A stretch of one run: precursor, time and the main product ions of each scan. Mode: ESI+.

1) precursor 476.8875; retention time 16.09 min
180.0671;5.2%
296.3208;4.9%
448.4049;2.1%
458.4036;100.0%
459.3766;33.8%
460.4265;21.7%

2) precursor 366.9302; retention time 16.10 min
109.0366;2.3%
125.0493;7.4%
138.0531;2.4%
155.0532;2.4%
212.9904;2.5%
241.1703;5.5%
245.1469;2.2%
255.0264;3.0%
265.1704;3.9%
281.1819;3.4%
294.3055;53.6%
295.3030;17.3%
296.3046;100.0%
297.1978;4.8%
324.3077;4.2%
331.2719;4.2%
338.3336;34.3%
339.3628;15.4%
348.3644;59.8%
349.3118;22.7%
350.3311;3.9%
365.3655;2.3%

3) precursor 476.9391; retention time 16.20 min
180.0553;5.8%
296.3415;7.5%
404.3531;2.1%
406.3681;5.4%
448.4104;2.8%
458.4128;100.0%
459.3715;31.4%
460.3763;24.0%

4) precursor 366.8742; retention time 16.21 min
280.9742;3.9%
294.2372;56.0%
295.3490;5.6%
296.3274;100.0%
310.2717;2.3%
338.4124;36.0%
338.9707;2.1%
339.3402;5.6%
346.3989;2.4%
348.3421;41.2%
349.3677;23.4%
350.3698;4.4%

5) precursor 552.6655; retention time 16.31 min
186.0273;12.1%
198.9837;8.6%
212.9966;14.3%
214.0336;24.9%
215.0275;6.6%
217.1204;17.2%
229.0491;82.5%
229.9997;16.8%
239.0892;6.6%
241.0653;10.0%
242.0034;17.6%
247.0301;10.1%
249.0220;8.7%
255.0478;7.4%
256.0702;72.7%
256.9899;100.0%
258.0342;30.6%
287.0079;10.4%
298.1310;12.2%
313.1592;10.4%
368.2319;7.4%
385.1509;6.4%
405.2731;6.0%
424.2051;9.1%
425.1371;21.4%
438.1589;6.8%
465.2288;10.2%
466.2950;6.2%
480.2431;16.9%
483.2652;6.2%
494.3265;6.2%
511.1484;7.3%
522.3646;7.5%
534.2354;21.3%
535.4049;14.1%
536.2521;11.2%

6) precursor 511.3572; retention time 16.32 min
296.3154;37.2%
297.3408;10.0%
364.3687;11.0%
365.4221;2.7%
425.3754;16.7%
426.3405;6.1%
443.3626;100.0%
444.3403;36.0%
445.3531;3.1%
493.3605;7.1%
494.3450;2.6%

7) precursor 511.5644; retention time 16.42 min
283.0847;2.0%
296.3133;36.8%
297.3073;10.4%
364.3700;7.1%
425.3808;13.9%
426.3481;3.5%
437.4450;2.3%
438.3821;4.3%
443.3447;100.0%
444.3500;28.5%
445.3906;4.3%
492.3996;4.1%
493.3789;10.8%
494.4305;4.2%

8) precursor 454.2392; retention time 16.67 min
144.0504;38.4%
170.1406;3.5%
176.0739;17.6%
202.0887;10.2%
239.1724;3.7%
254.1505;5.6%
296.3155;90.2%
297.3098;26.4%
310.3006;10.8%
312.2853;7.5%
314.1785;3.9%
320.3586;3.4%
322.2866;9.7%
338.2708;22.4%
339.2799;5.8%
340.3545;5.7%
350.3504;10.5%
352.1637;3.8%
366.3003;5.8%
368.2095;4.6%
368.4131;5.8%
376.3632;4.2%
380.3958;26.3%
381.3015;4.3%
382.3478;100.0%
383.3456;41.3%
384.2971;3.1%
395.3798;5.6%
404.3541;5.5%
408.4207;5.0%
410.4958;3.7%
422.3748;30.9%
423.3974;13.1%
434.3689;11.7%
436.4209;16.1%
437.3141;4.5%

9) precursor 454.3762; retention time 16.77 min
144.0233;10.4%
176.0596;13.0%
281.0594;10.4%
296.3020;79.5%
297.3264;23.4%
310.3616;54.7%
311.3254;10.4%
312.3346;15.0%
322.2639;27.0%
324.2760;40.0%
325.2023;6.5%
338.3243;29.1%
339.2736;13.1%
350.4110;32.9%
351.4161;11.1%
352.3049;8.6%
364.3196;6.4%
366.3580;9.4%
368.2324;11.4%
380.3712;62.5%
381.4180;20.3%
382.3482;100.0%
383.3226;21.4%
394.3179;17.7%
395.3450;12.0%
396.2586;7.6%
407.2545;14.9%
408.3731;9.5%
410.3953;7.7%
422.3018;15.8%
423.4252;6.4%
434.4538;12.7%
435.4045;16.2%
436.3309;24.1%
437.4119;8.4%
438.2666;6.2%

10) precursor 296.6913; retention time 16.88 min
111.1421;100.0%
124.8659;52.5%
135.0219;20.1%
180.0215;13.3%
187.1157;16.6%
210.0217;29.2%
221.0613;27.5%
226.1158;40.1%
237.0841;33.8%
254.2037;31.9%
267.0229;36.8%
277.2422;26.3%
278.2092;41.1%
280.2035;39.8%

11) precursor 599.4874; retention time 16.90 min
257.0041;10.7%
285.0231;22.7%
296.3101;53.4%
297.2829;13.7%
330.0863;13.7%
331.0598;10.9%
332.2214;13.0%
340.2603;23.4%
341.3477;12.1%
345.0862;9.7%
350.3204;17.3%
358.9026;23.6%
366.3506;9.7%
388.3152;20.9%
415.1567;13.8%
423.2263;18.1%
432.2356;11.2%
433.4122;9.0%
449.1693;14.5%
467.1352;25.4%
493.2619;18.9%
494.2424;12.6%
511.1442;25.8%
538.4084;11.9%
553.3491;27.3%
553.7435;9.6%
555.2078;100.0%
556.3938;12.9%
561.2653;11.8%
565.5396;9.1%
567.3129;8.6%
580.4003;24.1%
581.2603;18.8%
582.4980;40.0%
595.3147;19.0%
597.2648;32.4%

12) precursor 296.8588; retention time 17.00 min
111.1017;100.0%
125.0285;30.7%
139.1157;15.0%
145.0219;10.4%
182.1352;14.0%
198.9280;19.1%
210.1469;33.1%
223.0218;67.0%
226.1784;19.0%
236.9905;11.6%
237.2470;9.1%
239.0688;7.1%
240.2752;6.9%
251.9885;11.3%
252.2131;15.9%
254.2970;72.5%
277.2358;40.5%
278.1548;14.8%

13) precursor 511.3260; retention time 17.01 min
283.1439;42.9%
296.3337;44.0%
297.2873;10.1%
324.2833;14.6%
327.1475;36.0%
343.0566;19.5%
350.3112;9.4%
361.1509;14.0%
364.3464;12.3%
367.3668;9.9%
368.3688;11.5%
369.2963;10.6%
373.1010;10.7%
395.3012;15.8%
397.3991;9.3%
423.1625;18.5%
424.3910;21.2%
425.4018;10.9%
437.3908;34.4%
438.4021;67.2%
439.4924;21.0%
440.4444;13.4%
443.3652;12.2%
449.3683;26.9%
465.2468;12.3%
467.0877;18.8%
467.2790;15.4%
472.4906;10.3%
477.8355;11.9%
478.3993;29.0%
491.3752;22.4%
492.4718;100.0%
493.4498;64.6%
494.4299;41.3%
495.3332;18.1%
507.2557;15.3%

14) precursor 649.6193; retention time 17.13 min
194.9748;5.8%
197.0853;5.0%
209.1296;6.7%
213.0258;5.5%
223.1872;6.3%
241.1472;7.7%
243.1370;4.6%
245.0841;5.1%
253.0873;8.0%
259.0860;8.3%
260.1452;8.0%
265.1656;5.9%
269.0944;4.6%
271.0895;6.1%
275.1881;13.9%
277.0941;7.7%
279.1251;5.5%
291.2601;5.4%
293.0419;7.1%
307.1465;9.3%
331.2283;14.9%
349.1915;42.0%
350.2850;11.9%
367.2468;100.0%
368.2150;22.0%
369.2487;5.9%
385.2931;20.9%
386.2477;5.3%
539.3748;4.7%
592.2186;6.5%
613.2330;15.3%
613.5036;6.2%
614.6152;4.9%
621.5270;5.7%
631.4139;89.7%
632.4404;41.9%

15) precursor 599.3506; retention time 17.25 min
191.2407;9.6%
199.0217;10.8%
243.0529;12.4%
259.0223;11.8%
261.0461;14.2%
285.0716;26.0%
296.3218;53.6%
297.2785;16.4%
302.2094;11.1%
331.9907;10.2%
340.1875;18.7%
341.1468;9.0%
352.2930;15.6%
361.9595;9.9%
364.9908;12.5%
371.1476;13.2%
403.1469;9.6%
406.4923;17.9%
407.3969;10.6%
423.1758;17.1%
436.0851;21.9%
449.2601;13.2%
450.2718;10.6%
467.1759;23.8%
483.2908;12.6%
493.2975;13.9%
498.9910;10.0%
511.1586;12.6%
537.0879;27.5%
538.1707;11.8%
555.2277;100.0%
556.1633;26.9%
580.4015;28.7%
581.1797;9.3%
582.4774;56.7%
597.4691;25.5%

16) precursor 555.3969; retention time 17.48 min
222.0553;17.2%
234.9057;23.0%
240.9598;19.9%
243.0264;14.2%
287.1038;12.8%
327.1029;14.6%
333.2406;11.3%
371.1158;24.5%
386.4642;20.1%
392.4011;11.1%
429.1781;16.8%
441.4279;11.0%
449.2016;11.2%
463.3031;13.7%
467.2687;41.6%
468.1639;12.0%
472.0424;14.7%
477.2719;20.0%
480.4146;12.1%
481.1871;11.1%
481.5018;29.4%
482.3618;27.6%
484.3354;24.4%
494.2989;24.5%
497.3094;51.6%
509.3621;13.1%
511.2121;100.0%
512.2184;52.4%
522.4099;14.5%
524.9469;18.3%
536.2922;20.0%
537.2788;47.0%
538.3864;13.3%
539.3288;25.9%
553.2996;35.4%
553.4213;11.8%

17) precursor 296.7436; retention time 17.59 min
106.0532;47.2%
110.9071;15.5%
124.9590;29.6%
139.0523;73.6%
153.0014;30.7%
184.9592;16.2%
198.1780;52.8%
203.1158;32.9%
237.1548;68.3%
254.2093;41.5%
255.2891;77.0%
268.2717;14.5%
273.8153;89.4%
277.1143;76.2%
278.1989;60.4%
279.2586;100.0%
280.1781;41.3%
284.8655;18.0%

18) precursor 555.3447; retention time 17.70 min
235.1057;18.9%
263.0221;12.5%
303.1470;16.8%
327.2219;18.8%
330.9913;15.2%
343.0841;12.8%
354.0538;17.3%
367.0532;14.5%
380.3065;24.7%
387.0411;26.1%
407.4906;23.3%
429.1156;22.7%
449.1838;15.0%
453.4331;27.9%
454.2515;35.1%
467.1935;21.7%
482.3493;100.0%
483.4094;45.9%
487.4906;16.5%
511.1687;64.2%
511.3089;17.2%
512.1265;23.4%
513.7095;14.1%
514.0568;30.4%
517.3798;26.4%
526.4912;14.5%
531.2728;19.7%
532.2214;17.6%
534.2100;20.0%
535.4581;23.7%
535.9813;32.6%
537.5564;22.5%
538.4481;15.3%
539.0404;19.8%
539.3766;37.2%
544.3031;27.3%

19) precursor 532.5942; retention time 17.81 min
296.3007;19.1%
297.3715;4.9%
496.4594;2.1%
514.5231;100.0%
515.4580;38.5%
516.4541;7.1%

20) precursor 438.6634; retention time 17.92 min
296.3094;100.0%
297.3052;19.7%
366.3831;22.5%
367.3561;4.6%

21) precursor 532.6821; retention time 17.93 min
296.2906;23.5%
297.3300;5.3%
324.3894;2.3%
496.5321;2.0%
514.4971;100.0%
515.4631;37.6%
516.4599;9.4%

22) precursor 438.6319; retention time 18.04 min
296.3038;100.0%
297.3055;20.5%
366.3400;28.2%
367.3545;6.7%
420.4590;5.3%
435.3858;4.0%
436.7218;2.3%

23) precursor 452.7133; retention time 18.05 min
296.3114;100.0%
297.3295;25.8%
312.2916;4.2%
324.2965;4.4%
368.4379;6.7%
369.3993;3.0%
380.3980;4.1%
434.4814;2.3%
436.5119;2.6%
444.0272;2.4%
446.3665;2.3%
446.8168;2.6%
447.2264;4.0%
447.4663;3.1%
447.9122;3.8%
448.4377;4.0%
448.8017;3.7%
449.2500;5.7%
450.3155;4.9%
451.0031;5.8%
452.7082;2.6%

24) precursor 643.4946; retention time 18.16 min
196.0963;5.6%
198.0674;4.3%
199.0397;3.6%
214.0895;5.5%
215.1564;3.8%
285.1430;5.7%
296.2959;9.7%
345.1940;3.8%
366.3374;5.4%
423.2284;3.1%
449.2348;4.0%
450.2372;4.0%
467.2745;3.1%
502.1356;3.9%
513.1034;4.0%
556.2412;3.7%
576.4820;3.9%
581.2631;9.4%
584.4587;3.7%
584.9611;3.4%
595.4286;3.2%
596.9824;4.1%
598.5848;6.7%
599.2026;19.3%
600.5238;3.3%
621.4003;3.9%
622.2250;4.9%
623.4553;12.4%
624.4937;100.0%
625.5280;49.3%
626.4739;18.0%
627.4754;4.0%
635.2414;3.4%
636.4290;3.9%
640.3788;5.1%
641.3412;13.1%

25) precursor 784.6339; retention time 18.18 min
387.9596;8.0%
423.2096;8.3%
487.3565;14.2%
502.3348;11.4%
505.2710;11.2%
522.3248;18.7%
527.3337;8.5%
592.1700;12.6%
613.4650;13.3%
619.4282;7.3%
629.4628;13.4%
631.6176;8.7%
657.4424;11.1%
683.3676;9.9%
707.1644;15.5%
710.0599;7.4%
720.5301;12.1%
721.3053;13.6%
734.5219;7.9%
739.5009;8.2%
749.6519;55.6%
763.7390;9.6%
764.0140;11.2%
764.5471;39.3%
765.4863;40.1%
765.7690;12.9%
766.3445;17.0%
766.6349;47.5%
767.5583;100.0%
768.0246;14.5%
768.4872;8.4%
772.2723;26.1%
773.3049;8.7%
775.1382;13.7%
776.1157;8.9%
781.3230;10.8%

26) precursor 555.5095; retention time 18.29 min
235.1047;5.8%
301.2507;5.0%
317.1598;5.9%
354.3187;5.6%
449.2376;5.6%
451.2530;8.8%
455.0240;6.5%
456.1140;5.1%
467.2110;13.6%
468.1650;5.6%
474.8044;6.3%
486.0545;11.3%
497.2784;6.7%
504.0537;8.4%
511.2135;33.0%
512.2551;7.9%
513.1062;10.6%
518.9016;5.4%
525.0325;64.6%
526.0798;31.1%
530.5255;8.5%
531.5638;12.8%
532.7430;5.5%
534.0505;19.4%
536.4895;9.2%
537.0280;5.9%
537.3551;6.6%
539.0399;100.0%
539.9091;8.5%
541.3698;5.3%
541.7495;7.1%
543.2448;12.5%
544.6855;5.3%
544.9307;7.5%
546.2407;7.0%
548.4305;6.3%

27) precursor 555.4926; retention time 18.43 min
221.9236;8.1%
405.2166;15.9%
426.3069;9.6%
449.2547;12.2%
451.8682;8.7%
463.5533;9.8%
467.1933;15.3%
472.3343;7.1%
474.9619;8.7%
480.2404;6.8%
482.8433;8.2%
492.8087;7.1%
493.3353;17.2%
493.8079;9.2%
494.1288;11.0%
494.7249;7.5%
503.1297;21.7%
507.1412;7.0%
511.2275;45.4%
513.0286;10.0%
524.9114;15.8%
525.1125;11.0%
525.5015;9.8%
526.0453;46.1%
526.5873;7.8%
527.3287;12.2%
535.9814;11.2%
536.2939;14.2%
536.7900;7.4%
537.1235;10.9%
537.6516;10.8%
538.3231;9.8%
538.9775;100.0%
539.8057;8.6%
544.8638;13.9%
545.9874;22.2%

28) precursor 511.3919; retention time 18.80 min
408.9595;32.3%
420.2352;23.2%
436.6909;23.9%
449.2727;33.5%
463.6742;37.2%
467.1704;100.0%
468.2588;29.3%
468.7141;24.2%
469.2019;26.5%
470.0406;29.7%
476.1472;22.6%
482.7062;33.3%
486.0765;24.5%
486.4348;21.5%
488.1325;23.0%
489.4167;33.1%
489.9786;33.3%
490.3954;31.9%
490.5657;24.6%
490.8134;38.5%
491.2563;23.6%
491.7093;33.0%
492.4150;62.1%
492.9061;26.0%
493.2598;44.5%
493.7859;51.8%
494.1165;36.2%
495.3929;30.0%
495.7024;47.9%
497.1340;58.0%
497.8317;21.5%
498.9638;39.2%
502.4375;31.3%
503.3349;24.3%
506.3296;40.1%
507.8868;44.8%

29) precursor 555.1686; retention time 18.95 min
321.7865;16.4%
361.9044;47.6%
380.2408;23.5%
407.7733;17.7%
452.9840;27.3%
455.2652;20.9%
461.7415;22.3%
467.1540;24.1%
468.1516;35.8%
481.8797;16.9%
491.0368;32.3%
492.0330;18.3%
492.8692;17.5%
493.2008;19.3%
494.0794;29.6%
494.9038;19.1%
496.7867;18.4%
497.1036;41.5%
498.6773;19.9%
505.6872;17.6%
507.0223;33.4%
508.9830;18.3%
509.7024;25.5%
511.1652;100.0%
523.9797;36.5%
524.9739;31.7%
525.1934;18.3%
526.8773;18.1%
528.6309;21.8%
530.0605;20.7%
532.7116;26.8%
536.1938;47.9%
538.2899;20.8%
542.0319;21.9%
544.0221;39.7%
552.7414;31.2%

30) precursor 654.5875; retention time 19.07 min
186.0710;10.3%
196.0471;88.4%
197.0103;4.3%
210.0840;100.0%
211.0970;6.2%
212.1157;5.5%
214.0695;52.1%
215.1042;10.2%
215.8656;5.5%
228.0930;12.5%
314.1156;5.2%
315.1470;5.1%
399.2609;7.2%
414.1868;20.4%
427.1536;9.5%
429.9661;5.0%
432.3351;6.3%
440.9312;5.3%
441.2973;21.7%
442.1727;5.3%
509.2410;7.4%
526.2410;5.7%
527.2313;23.0%
528.2264;4.9%
541.3201;35.2%
542.2401;14.4%
580.8661;4.1%
626.0604;11.5%
626.2753;13.7%
626.4968;14.9%
627.4213;3.9%
630.8347;6.1%
634.9813;4.9%
636.3739;4.0%
644.2409;7.4%
652.6793;4.7%

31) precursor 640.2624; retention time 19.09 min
186.1141;6.9%
196.0609;100.0%
197.1523;10.4%
214.1067;44.8%
215.1034;8.5%
314.0103;4.9%
314.2390;3.6%
321.2406;5.2%
328.1471;3.1%
329.1156;3.8%
385.2094;3.3%
399.1894;5.1%
427.2122;26.0%
427.4344;3.6%
429.1791;3.9%
444.9598;3.4%
445.2385;3.9%
499.3897;5.4%
526.9323;4.7%
527.2980;22.6%
528.2545;16.2%
591.5532;3.2%
594.1782;3.7%
594.5267;3.5%
597.8657;4.9%
599.3009;8.1%
600.8362;4.7%
603.2996;5.1%
612.1853;8.1%
612.4182;7.7%
613.4228;3.8%
620.4908;3.8%
621.2640;32.0%
622.2498;36.1%
633.0103;7.0%
640.2581;41.4%

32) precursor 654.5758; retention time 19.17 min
196.0864;72.3%
197.0977;15.5%
210.0893;100.0%
211.0004;14.1%
211.2690;11.6%
214.0991;27.3%
215.0530;4.4%
228.0902;27.0%
228.9278;5.5%
426.5221;5.8%
427.2095;13.2%
441.2278;47.3%
446.1165;6.0%
451.8029;5.2%
496.4591;4.7%
518.9903;3.8%
526.2722;3.5%
527.2783;32.2%
541.2925;38.2%
542.3048;19.3%
548.7721;4.9%
561.0924;7.5%
570.1472;3.6%
580.7098;8.9%
581.5535;3.5%
590.0840;3.3%
594.5842;7.7%
595.6157;5.8%
596.4959;5.1%
600.5527;3.1%
602.7100;7.1%
625.8225;7.9%
626.2249;29.2%
627.2888;5.2%
632.1160;6.4%
635.2408;3.8%

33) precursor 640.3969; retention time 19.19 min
186.1370;7.6%
196.0811;100.0%
197.1279;13.6%
214.0398;64.1%
215.0454;12.1%
314.0538;7.1%
364.9279;3.1%
399.2105;3.3%
427.0224;10.1%
427.2652;16.2%
428.1266;16.0%
442.1163;5.4%
445.2579;12.0%
459.4352;6.2%
512.2715;3.7%
513.1781;6.8%
527.2352;53.4%
528.2847;17.1%
529.1779;3.9%
548.7719;12.0%
556.3342;11.4%
566.2433;3.4%
575.7863;4.3%
575.9650;3.8%
592.9293;2.8%
611.8965;4.0%
612.2775;44.5%
613.3032;4.4%
615.3656;3.9%
621.9114;3.5%
622.2467;66.1%
623.1922;19.6%
630.6474;3.1%
631.8344;7.4%
632.2430;13.8%
632.7113;7.3%

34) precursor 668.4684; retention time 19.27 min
196.0250;22.0%
197.0802;3.8%
200.2028;3.8%
210.1398;100.0%
211.1188;8.5%
214.0935;28.8%
228.1563;31.4%
229.1181;3.1%
328.2271;8.9%
346.2095;6.0%
414.1165;3.8%
428.1295;2.5%
441.1939;18.1%
455.1918;3.6%
455.4365;2.4%
459.0235;4.9%
459.2584;2.4%
513.2719;7.1%
541.3053;20.9%
541.6310;4.7%
542.3231;4.8%
542.4956;2.7%
555.3553;14.2%
594.4594;2.8%
597.9604;2.6%
603.7767;12.1%
606.5223;3.6%
610.3372;2.5%
622.4616;2.4%
626.1786;2.6%
640.2102;9.7%
640.4993;5.1%
648.8659;5.5%
649.6469;3.1%
654.1504;5.9%
655.2886;9.3%

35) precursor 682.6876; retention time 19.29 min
200.0992;7.9%
210.1252;100.0%
211.1033;15.5%
212.1035;3.4%
228.0893;21.9%
229.2162;7.1%
296.1780;3.6%
328.0532;2.5%
426.4593;2.5%
427.1476;7.1%
428.2090;2.5%
455.2383;23.2%
456.2415;9.3%
488.9283;3.2%
555.3835;11.4%
556.3690;7.1%
603.3030;2.6%
618.9916;2.1%
620.7094;3.6%
631.8659;3.2%
636.5856;3.3%
637.0541;2.5%
641.1467;3.3%
654.1673;2.3%
654.3499;5.7%
655.3348;4.3%
659.3913;6.4%
664.9298;3.3%
665.1840;9.2%
665.4060;9.6%
666.4099;10.4%
668.2092;4.5%
678.1763;2.2%

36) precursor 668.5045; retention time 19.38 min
196.0417;19.3%
210.1051;100.0%
211.1706;10.3%
214.0812;5.8%
215.0659;7.4%
228.0672;21.2%
229.0993;10.1%
276.7718;6.2%
314.1784;3.3%
331.0541;7.1%
425.2093;4.3%
441.1943;20.5%
459.0980;5.6%
473.1467;6.4%
476.4488;3.2%
541.2505;21.3%
542.2694;19.2%
566.6331;3.2%
567.7317;9.4%
568.4728;7.3%
568.7822;3.4%
569.6019;7.8%
573.2257;4.5%
580.6487;4.6%
595.4905;3.5%
617.3970;10.6%
621.5242;4.8%
632.8052;4.6%
638.7908;3.8%
640.1675;9.6%
640.3572;6.2%
641.3900;9.0%
644.8043;3.8%
651.9078;3.5%
655.0530;9.2%
658.5883;13.4%

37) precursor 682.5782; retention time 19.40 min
195.0215;2.7%
200.1422;3.7%
210.1095;39.6%
211.1682;4.1%
228.0856;15.8%
229.2663;5.4%
239.0845;2.5%
322.1158;2.5%
327.0218;3.4%
329.1612;2.3%
339.1157;3.0%
445.2719;2.3%
455.1730;9.7%
459.1184;4.1%
471.0845;2.2%
555.2654;5.4%
556.3264;12.6%
577.2915;2.6%
589.2413;3.2%
599.1194;2.4%
603.7737;2.4%
621.1780;2.7%
622.0533;3.3%
628.4282;4.6%
635.6995;2.1%
636.3968;5.8%
645.8969;4.7%
650.3359;4.5%
653.9479;3.9%
661.8979;4.5%
664.6040;2.6%
665.3221;100.0%
666.2197;29.8%
666.4189;6.3%
667.2167;5.8%
672.7410;5.6%

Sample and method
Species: Fungi
MS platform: amaZon X
Preparation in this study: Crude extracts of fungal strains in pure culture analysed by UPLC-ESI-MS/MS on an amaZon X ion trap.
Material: crude extract of pure fungal culture
Method: UPLC-ESI-MS/MS, amaZon X
Setting: root endosphere isolate
Data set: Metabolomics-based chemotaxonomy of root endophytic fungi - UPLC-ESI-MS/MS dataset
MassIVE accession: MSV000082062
